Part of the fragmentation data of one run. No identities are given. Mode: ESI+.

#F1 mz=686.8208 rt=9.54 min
117.0964 999
175.1379 845
133.0919 575
157.1279 482
99.0867 470
177.1173 418
683.4413 399
233.1795 360
115.0810 354
89.0662 336
447.2907 312
505.3318 298
683.7867 296
463.2914 284

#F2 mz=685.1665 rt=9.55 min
117.0959 999
683.4465 721
175.1375 685
133.0922 495
177.1167 480
99.0861 437
115.0809 395
233.1786 390
505.3333 377
447.2933 336
563.3730 332
389.2510 326
87.0510 303
89.0657 298

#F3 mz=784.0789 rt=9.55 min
781.1829 999
117.0964 823
780.8481 805
447.2950 799
505.3364 749
175.1381 735
781.5193 725
563.3777 711
389.2533 662
621.4192 562
679.4617 524
737.5033 509
157.1277 453
233.1792 444

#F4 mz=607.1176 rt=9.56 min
447.2959 999
117.0962 946
389.2529 765
505.3389 721
175.1387 628
563.3782 611
391.2300 447
605.0656 436
233.1796 396
604.7328 381
331.2121 363
449.2760 362
507.3148 339
565.3547 328

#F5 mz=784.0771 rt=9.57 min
117.0969 999
505.3374 924
447.2958 833
175.1380 827
781.1857 819
563.3786 748
780.8494 720
389.2536 669
621.4197 667
679.4608 575
781.5177 536
233.1791 533
737.5039 502
186.1290 409

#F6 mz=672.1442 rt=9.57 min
117.0965 999
175.1380 784
133.0911 666
233.1799 486
157.1268 425
89.0659 371
505.3323 371
115.0807 365
177.1185 363
87.0509 352
447.2932 331
99.0866 329
419.2662 327
651.4304 316

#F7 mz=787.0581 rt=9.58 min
447.2955 999
505.3369 973
389.2538 856
563.3773 835
621.4200 776
117.0965 716
679.4607 665
783.8763 640
737.5033 524
175.1377 503
784.2095 407
783.5413 378
186.1286 366
233.1794 364

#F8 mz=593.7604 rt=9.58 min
389.2533 999
117.0962 979
447.2969 968
505.3382 872
175.1379 631
563.3792 622
579.3766 495
521.3316 477
463.2901 410
157.1266 390
417.2701 362
446.2877 361
405.2491 353
313.2044 342

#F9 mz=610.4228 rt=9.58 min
447.2960 999
389.2543 934
117.0968 894
505.3383 775
563.3773 656
175.1370 623
331.2134 484
565.3609 401
313.2019 390
233.1786 388
391.2326 360
157.1269 355
507.3171 336
381.2421 335

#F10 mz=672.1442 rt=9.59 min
117.0965 999
447.2935 668
175.1374 663
389.2501 542
563.3780 527
505.3318 515
621.4192 460
133.0917 438
99.0860 410
115.0810 375
233.1788 370
87.0502 346
157.1283 339
668.7773 322

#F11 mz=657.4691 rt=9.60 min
175.1382 999
117.0969 940
133.0916 587
115.0805 416
654.4346 364
447.2945 362
89.0664 359
99.0867 355
654.1022 350
157.1274 327
233.1788 313
535.3504 309
505.3350 306
521.3324 303

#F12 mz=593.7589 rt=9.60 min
447.2950 999
389.2536 678
117.0971 632
505.3365 608
563.3792 558
175.1382 367
579.3710 355
405.2478 315
521.3304 312
446.2874 297
371.2415 295
463.2877 281
186.1278 268
233.1807 252

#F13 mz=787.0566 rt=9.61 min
783.8773 999
505.3373 971
447.2951 943
563.3788 907
621.4199 853
389.2537 833
117.0961 717
785.5350 660
679.4607 654
784.2101 629
783.5429 587
175.1377 548
737.5029 532
186.1295 494

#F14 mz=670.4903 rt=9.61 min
668.4404 999
117.0970 797
668.1047 772
505.3337 694
447.2898 678
175.1380 657
389.2526 600
668.7764 542
563.3759 528
133.0916 486
621.4161 474
639.3939 382
233.1802 339
157.1281 314

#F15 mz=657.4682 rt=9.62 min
117.0968 999
175.1376 771
447.2952 655
133.0906 581
505.3378 579
389.2545 576
563.3765 534
157.1269 402
621.4210 390
115.0812 390
654.4304 364
233.1790 346
99.0858 344
653.4099 321

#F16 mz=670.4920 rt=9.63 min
668.4402 999
668.1035 801
447.2917 686
505.3335 664
668.7742 659
117.0965 633
563.3760 581
389.2534 556
175.1370 513
621.4189 486
133.0916 339
349.1860 336
233.1782 323
639.3950 310

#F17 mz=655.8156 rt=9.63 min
117.0964 999
175.1384 826
653.4242 765
447.2950 609
505.3382 572
653.7654 553
389.2554 525
563.3798 464
621.4185 437
133.0912 420
654.1007 420
157.1279 382
99.0868 367
233.1804 358

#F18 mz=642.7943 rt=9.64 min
117.0965 999
175.1383 787
639.4205 719
447.2968 671
157.1274 601
389.2532 552
505.3377 492
133.0918 422
563.3783 405
115.0814 402
87.0498 387
535.3486 387
639.7604 383
89.0655 371

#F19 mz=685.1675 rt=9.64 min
683.1159 999
682.7816 875
683.4491 655
117.0970 253
447.2973 242
175.1378 240
505.3341 239
389.2545 218
563.3796 215
621.4181 210
679.4625 163
393.2126 154
659.4407 153
659.1062 140

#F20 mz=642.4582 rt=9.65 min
117.0962 999
175.1381 753
447.2950 516
505.3359 515
389.2544 470
639.4212 467
99.0864 427
563.3777 403
621.4205 401
115.0805 389
133.0912 380
233.1794 340
157.1275 321
609.3838 303

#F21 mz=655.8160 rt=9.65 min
653.4240 999
117.0966 985
653.7643 860
447.2956 819
389.2528 741
175.1383 726
505.3376 717
654.0997 606
563.3779 579
621.4211 553
363.2037 391
233.1792 386
99.0862 347
157.1275 342

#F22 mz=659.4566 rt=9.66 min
447.2966 999
117.0963 903
389.2536 806
505.3365 778
621.4200 638
563.3770 628
175.1376 619
653.4075 452
454.2889 440
425.2649 387
233.1784 381
363.2022 372
483.3096 353
133.0917 334

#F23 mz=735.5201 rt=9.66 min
117.0966 999
175.1369 732
133.0916 627
157.1272 472
731.8112 431
233.1800 424
115.0813 396
177.1167 380
732.4853 374
99.0866 364
732.1511 334
87.0501 318
89.0658 288
447.2962 248

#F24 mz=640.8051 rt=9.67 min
117.0962 999
505.3357 801
447.2946 778
389.2553 723
175.1378 719
621.4209 579
563.3774 579
133.0911 493
233.1792 458
461.2945 435
115.0809 404
313.2015 404
157.1278 402
639.1694 390

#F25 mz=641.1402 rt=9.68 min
447.2951 999
117.0964 943
505.3363 880
175.1380 861
389.2532 818
621.4205 661
563.3787 628
639.4230 613
609.3832 554
157.1265 473
99.0868 441
639.0907 438
435.2607 430
638.7552 424

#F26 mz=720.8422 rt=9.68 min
117.0966 999
175.1378 751
133.0910 501
99.0860 482
115.0816 415
157.1276 400
233.1812 393
177.1171 380
717.4748 332
717.8095 266
87.0506 264
477.3062 250
419.2664 241
593.3828 235

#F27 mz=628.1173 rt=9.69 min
117.0964 999
175.1377 902
447.2961 855
389.2551 684
505.3329 658
157.1272 530
621.4196 516
563.3782 488
115.0808 465
233.1782 460
391.2321 425
99.0864 409
133.0921 385
623.4022 372

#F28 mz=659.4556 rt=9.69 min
447.2953 999
117.0965 767
389.2548 759
505.3351 728
563.3775 636
621.4187 577
175.1381 477
653.4131 444
363.2023 420
425.2649 375
331.2110 334
541.3479 333
483.3093 325
595.3704 325

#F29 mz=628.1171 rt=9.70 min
117.0968 999
447.2962 808
505.3378 745
563.3772 659
175.1377 611
389.2540 572
621.4186 536
449.2754 400
623.4011 400
233.1799 398
391.2348 396
99.0866 390
157.1267 357
565.3577 314

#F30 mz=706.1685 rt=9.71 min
117.0967 999
175.1381 765
157.1273 492
133.0922 451
99.0864 439
233.1777 392
703.1359 362
177.1185 361
87.0497 356
702.8014 336
115.0809 316
637.4144 274
419.2635 266
405.2479 261

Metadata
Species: Mus musculus
Acquired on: impact
Extract: 50% methanol
Time: day 28 post-infection
Infection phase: post
Method: LC-MS C18 positive ESI, maXis Impact
Health: healthy
Material: feces
Latitude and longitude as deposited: 32.84 N, 117.26 W
Treatment: uninfected control
